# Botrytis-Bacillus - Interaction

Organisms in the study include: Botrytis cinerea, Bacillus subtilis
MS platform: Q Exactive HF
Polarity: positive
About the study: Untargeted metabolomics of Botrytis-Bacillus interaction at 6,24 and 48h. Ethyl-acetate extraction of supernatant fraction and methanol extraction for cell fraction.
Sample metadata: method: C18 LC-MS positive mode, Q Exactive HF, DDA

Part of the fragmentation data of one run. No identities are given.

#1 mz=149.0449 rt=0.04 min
{"peaks": [[73.047, 51], [75.027, 33], [91.058, 100], [93.037, 58], [115.970, 31], [116.966, 16], [121.028, 24], [121.038, 11], [138.986, 9], [139.982, 15], [149.044, 67]]}

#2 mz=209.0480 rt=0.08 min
{"peaks": [[64.029, 16], [126.876, 22], [133.959, 18], [186.112, 19], [194.997, 18], [203.938, 100], [209.047, 21]]}

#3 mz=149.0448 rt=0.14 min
{"peaks": [[73.047, 46], [75.027, 38], [79.949, 14], [91.058, 100], [93.037, 49], [107.931, 10], [115.970, 25], [116.966, 11], [121.029, 31], [138.987, 12], [143.966, 11], [149.045, 48]]}

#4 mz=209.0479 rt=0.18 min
{"peaks": [[115.971, 21], [143.965, 19], [203.938, 100], [209.048, 29]]}

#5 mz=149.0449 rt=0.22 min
{"peaks": [[65.884, 7], [73.047, 36], [75.027, 28], [79.949, 8], [80.946, 8], [85.936, 7], [91.058, 100], [93.037, 44], [105.963, 13], [115.971, 16], [121.029, 27], [149.044, 40]]}

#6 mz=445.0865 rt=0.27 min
{"peaks": [[70.066, 4], [98.976, 24], [104.992, 4], [116.986, 9], [144.981, 14], [158.996, 95], [162.991, 16], [170.997, 3], [177.007, 74], [189.008, 3], [200.023, 3], [205.002, 9], [219.018, 100], [219.039, 5], [223.012, 7], [249.028, 2], [265.023, 11], [279.039, 17], [283.035, 2]]}

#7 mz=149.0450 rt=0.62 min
{"peaks": [[65.039, 12], [73.047, 39], [75.027, 25], [91.058, 100], [93.037, 48], [121.029, 35], [121.065, 21], [149.045, 59]]}

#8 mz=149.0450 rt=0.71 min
{"peaks": [[65.039, 14], [73.047, 50], [75.027, 36], [91.058, 100], [93.037, 48], [106.031, 12], [116.966, 15], [121.028, 32], [121.065, 14], [149.045, 65]]}

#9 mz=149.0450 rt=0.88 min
{"peaks": [[73.047, 55], [75.027, 37], [91.058, 100], [93.037, 51], [93.071, 11], [115.970, 21], [116.966, 14], [121.028, 44], [121.039, 10], [121.064, 15], [149.045, 66]]}

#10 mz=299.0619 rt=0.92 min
{"peaks": [[91.058, 3], [95.909, 3], [165.055, 3], [220.222, 11], [220.251, 6], [266.999, 4], [283.030, 18], [285.028, 9], [299.061, 100]]}

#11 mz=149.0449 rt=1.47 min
{"peaks": [[65.039, 20], [73.047, 49], [75.022, 10], [75.027, 28], [91.058, 100], [93.037, 53], [115.970, 18], [116.966, 11], [121.029, 63], [121.038, 14], [121.065, 10], [138.986, 13], [149.044, 58]]}

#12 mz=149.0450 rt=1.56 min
{"peaks": [[65.039, 10], [73.048, 46], [75.027, 27], [79.949, 10], [91.058, 100], [93.037, 58], [113.087, 9], [115.970, 22], [121.029, 46], [121.038, 11], [121.065, 14], [149.045, 54]]}

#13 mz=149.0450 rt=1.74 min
{"peaks": [[73.047, 57], [75.027, 33], [79.949, 11], [91.058, 100], [93.037, 40], [115.971, 28], [121.028, 39], [121.065, 48], [149.044, 49]]}

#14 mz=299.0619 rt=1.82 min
{"peaks": [[73.047, 4], [86.097, 5], [91.057, 6], [178.156, 5], [179.003, 3], [220.199, 3], [220.236, 11], [234.228, 3], [239.866, 4], [266.999, 4], [283.030, 26], [285.029, 6], [299.062, 100]]}

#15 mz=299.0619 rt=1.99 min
{"peaks": [[57.084, 4], [60.034, 4], [70.066, 15], [91.057, 7], [111.111, 4], [197.069, 4], [220.222, 13], [220.255, 8], [266.998, 6], [268.995, 5], [283.031, 14], [285.028, 13], [299.062, 100]]}

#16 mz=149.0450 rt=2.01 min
{"peaks": [[73.047, 43], [75.027, 20], [91.058, 100], [93.037, 51], [115.970, 11], [121.029, 32], [121.039, 11], [121.065, 28], [149.045, 45]]}

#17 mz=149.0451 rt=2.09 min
{"peaks": [[73.047, 44], [75.027, 20], [91.058, 100], [93.037, 50], [115.970, 23], [116.966, 9], [121.029, 27], [121.039, 10], [121.065, 10], [149.045, 47]]}

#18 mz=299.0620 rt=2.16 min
{"peaks": [[70.066, 7], [113.896, 5], [117.936, 6], [213.022, 6], [219.815, 11], [219.835, 13], [219.855, 9], [220.215, 13], [220.247, 19], [256.159, 6], [267.001, 10], [283.031, 21], [285.029, 12], [285.719, 5], [299.062, 100]]}

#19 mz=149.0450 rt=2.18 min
{"peaks": [[56.922, 8], [61.011, 9], [73.047, 54], [75.027, 30], [91.058, 100], [93.037, 47], [115.970, 16], [121.028, 31], [133.014, 15], [138.986, 12], [149.045, 59]]}

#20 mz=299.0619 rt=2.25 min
{"peaks": [[69.070, 6], [70.062, 5], [70.066, 11], [73.048, 7], [74.097, 5], [86.097, 8], [140.071, 5], [168.212, 5], [192.072, 5], [220.040, 12], [220.059, 9], [220.215, 11], [220.249, 17], [262.286, 5], [283.029, 17], [285.027, 15], [299.062, 100]]}

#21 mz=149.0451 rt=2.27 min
{"peaks": [[65.039, 15], [73.047, 46], [75.027, 26], [91.058, 100], [93.037, 51], [115.074, 11], [115.970, 14], [121.028, 34], [121.039, 12], [138.986, 11], [149.045, 57]]}

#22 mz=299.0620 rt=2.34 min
{"peaks": [[61.958, 4], [73.892, 5], [91.058, 5], [124.114, 5], [169.861, 5], [220.239, 21], [224.159, 5], [253.095, 6], [283.030, 13], [285.028, 9], [299.062, 100]]}

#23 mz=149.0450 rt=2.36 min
{"peaks": [[53.938, 9], [65.039, 16], [73.048, 51], [75.027, 28], [91.058, 100], [93.037, 47], [115.970, 20], [121.029, 36], [126.915, 10], [138.986, 11], [149.044, 53]]}

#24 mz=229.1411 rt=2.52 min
{"peaks": [[70.066, 29], [224.124, 8], [224.146, 9], [229.141, 100]]}

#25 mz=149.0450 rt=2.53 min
{"peaks": [[73.047, 49], [75.027, 29], [91.058, 100], [93.037, 40], [110.996, 13], [121.029, 38], [127.011, 12], [149.045, 56]]}

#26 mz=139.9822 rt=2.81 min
{"peaks": [[80.946, 28], [98.956, 7], [116.966, 100], [139.982, 55]]}

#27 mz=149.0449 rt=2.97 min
{"peaks": [[73.047, 44], [75.027, 22], [91.058, 100], [93.037, 34], [115.970, 23], [121.029, 30], [149.045, 46]]}

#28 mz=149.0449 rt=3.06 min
{"peaks": [[73.047, 54], [75.027, 27], [79.074, 12], [91.058, 100], [93.037, 44], [96.004, 12], [115.971, 15], [121.029, 42], [121.039, 16], [149.045, 53]]}

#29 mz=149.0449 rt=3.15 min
{"peaks": [[73.047, 49], [75.027, 26], [79.950, 14], [91.058, 100], [93.037, 43], [93.070, 15], [103.109, 14], [121.029, 34], [149.045, 50]]}

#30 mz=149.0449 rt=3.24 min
{"peaks": [[65.039, 14], [70.011, 13], [73.048, 59], [75.027, 26], [91.058, 100], [93.037, 49], [103.058, 11], [121.029, 48], [149.045, 51]]}

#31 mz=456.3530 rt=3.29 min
{"peaks": [[57.071, 8], [71.045, 3], [74.097, 100], [161.175, 4], [219.020, 4], [219.041, 13], [219.063, 11], [219.088, 5], [231.212, 4], [280.843, 4], [281.058, 3], [303.337, 5], [442.874, 5]]}

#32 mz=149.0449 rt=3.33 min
{"peaks": [[73.047, 42], [75.027, 26], [91.058, 100], [93.037, 40], [110.114, 12], [115.970, 18], [121.029, 37], [139.099, 12], [149.045, 59]]}

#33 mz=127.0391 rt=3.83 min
{"peaks": [[53.039, 5], [55.019, 12], [71.050, 12], [81.034, 10], [81.070, 5], [86.097, 5], [99.045, 12], [109.029, 11], [127.039, 100]]}

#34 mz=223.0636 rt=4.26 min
{"peaks": [[57.071, 17], [73.047, 7], [81.070, 4], [91.058, 16], [149.023, 100], [149.060, 4], [177.127, 6], [207.032, 7], [209.013, 7], [223.064, 30]]}

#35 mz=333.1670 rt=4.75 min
{"peaks": [[224.143, 15], [333.167, 100]]}

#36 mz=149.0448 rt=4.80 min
{"peaks": [[56.972, 12], [65.039, 17], [68.000, 13], [73.047, 38], [75.027, 28], [80.936, 13], [91.058, 100], [93.037, 39], [115.049, 11], [121.029, 56], [121.038, 16], [149.045, 51]]}

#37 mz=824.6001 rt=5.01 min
{"peaks": [[74.097, 80], [293.185, 4], [302.186, 4], [376.259, 100], [394.267, 2], [449.278, 2], [449.348, 29]]}

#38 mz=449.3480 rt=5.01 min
{"peaks": [[57.071, 12], [58.074, 4], [74.097, 96], [75.100, 32], [76.104, 2], [210.131, 2], [295.191, 2], [303.190, 4], [303.329, 2], [304.192, 4], [376.260, 3], [377.262, 32], [378.265, 100]]}

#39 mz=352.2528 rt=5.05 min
{"peaks": [[60.082, 3], [280.300, 100], [316.277, 57], [352.253, 30]]}

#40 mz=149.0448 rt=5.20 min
{"peaks": [[65.039, 15], [73.047, 44], [75.027, 18], [91.058, 100], [93.037, 44], [121.029, 41], [121.039, 13], [149.045, 44]]}

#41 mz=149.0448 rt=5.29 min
{"peaks": [[65.039, 14], [73.047, 44], [75.027, 31], [75.905, 13], [90.903, 12], [91.058, 100], [93.037, 42], [104.943, 13], [121.029, 46], [121.038, 15], [149.045, 56]]}

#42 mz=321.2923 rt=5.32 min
{"peaks": [[50.053, 5], [57.071, 8], [60.081, 8], [65.999, 6], [73.096, 5], [185.198, 6], [283.319, 96], [303.331, 7], [321.292, 100]]}

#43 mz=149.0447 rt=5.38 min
{"peaks": [[65.039, 28], [73.047, 49], [75.027, 28], [91.058, 100], [93.037, 46], [105.034, 16], [121.029, 77], [121.038, 20], [149.045, 47]]}

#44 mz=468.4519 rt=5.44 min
{"peaks": [[74.097, 16], [118.002, 4], [197.202, 49], [352.409, 5], [377.352, 40], [395.363, 100], [433.168, 5]]}

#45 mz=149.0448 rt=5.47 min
{"peaks": [[63.894, 12], [65.039, 25], [66.980, 14], [73.047, 42], [75.027, 28], [91.058, 100], [93.036, 37], [115.894, 11], [121.029, 65], [121.039, 22], [149.045, 39]]}

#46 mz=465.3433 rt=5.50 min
{"peaks": [[57.071, 52], [74.097, 100], [102.092, 3], [207.113, 18], [224.140, 10], [290.186, 3], [308.197, 75], [374.244, 46], [392.254, 51]]}

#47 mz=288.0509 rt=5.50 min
{"peaks": [[56.899, 4], [79.020, 4], [121.065, 35], [122.073, 15], [165.978, 10], [166.986, 82], [210.932, 4], [218.945, 33], [288.051, 100]]}

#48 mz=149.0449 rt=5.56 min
{"peaks": [[65.039, 37], [73.047, 59], [75.027, 28], [91.058, 100], [93.037, 48], [121.029, 100], [121.039, 29], [149.045, 51]]}

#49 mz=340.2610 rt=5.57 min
{"peaks": [[57.071, 12], [74.097, 100], [82.098, 4], [98.985, 39], [155.048, 4], [224.054, 10]]}

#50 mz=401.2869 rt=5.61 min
{"peaks": [[74.097, 13], [222.097, 11], [261.018, 3], [286.297, 3], [312.838, 3], [401.288, 100]]}

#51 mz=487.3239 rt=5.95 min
{"peaks": [[102.955, 2], [218.783, 14], [303.333, 2], [429.319, 14], [487.319, 100]]}

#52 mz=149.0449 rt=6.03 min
{"peaks": [[52.057, 16], [73.048, 25], [91.058, 89], [93.037, 30], [93.070, 36], [121.029, 100], [149.045, 56]]}

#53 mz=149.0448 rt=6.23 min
{"peaks": [[91.058, 77], [121.029, 91], [121.040, 39], [126.032, 43], [149.045, 100]]}

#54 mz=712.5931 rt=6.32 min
{"peaks": [[57.071, 11], [74.097, 100], [78.111, 2], [96.043, 2], [303.338, 5], [353.205, 2], [418.092, 2]]}

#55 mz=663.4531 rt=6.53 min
{"peaks": [[57.070, 24], [73.025, 4], [74.889, 5], [224.184, 13], [327.079, 37], [383.141, 52], [439.203, 69], [495.265, 100], [496.828, 4], [551.326, 35], [607.390, 6]]}

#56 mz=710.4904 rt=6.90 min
{"peaks": [[57.071, 18], [64.088, 4], [74.097, 22], [96.977, 4], [109.101, 4], [116.031, 4], [224.152, 10], [224.174, 5], [315.911, 4], [367.109, 18], [423.174, 30], [439.200, 6], [440.380, 5], [479.235, 55], [497.244, 16], [535.298, 51], [553.309, 11], [591.359, 74], [609.364, 13], [647.424, 100]]}

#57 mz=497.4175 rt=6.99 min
{"peaks": [[85.080, 4], [153.831, 4], [396.268, 4], [497.417, 100]]}

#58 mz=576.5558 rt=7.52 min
{"peaks": [[57.071, 9], [74.097, 100], [102.034, 3], [103.964, 3], [217.887, 21], [217.914, 16], [303.338, 5]]}

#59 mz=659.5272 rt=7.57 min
{"peaks": [[57.071, 12], [74.097, 55], [124.972, 4], [177.211, 4], [303.337, 7], [306.125, 13], [362.187, 29], [418.250, 49], [467.542, 4], [474.314, 100], [530.375, 38], [586.435, 16]]}

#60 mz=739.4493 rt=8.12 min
{"peaks": [[176.993, 4], [198.974, 100], [216.984, 11], [224.122, 7], [224.144, 4], [241.791, 3], [248.767, 3], [423.184, 5], [475.244, 3], [497.224, 6], [739.448, 37]]}
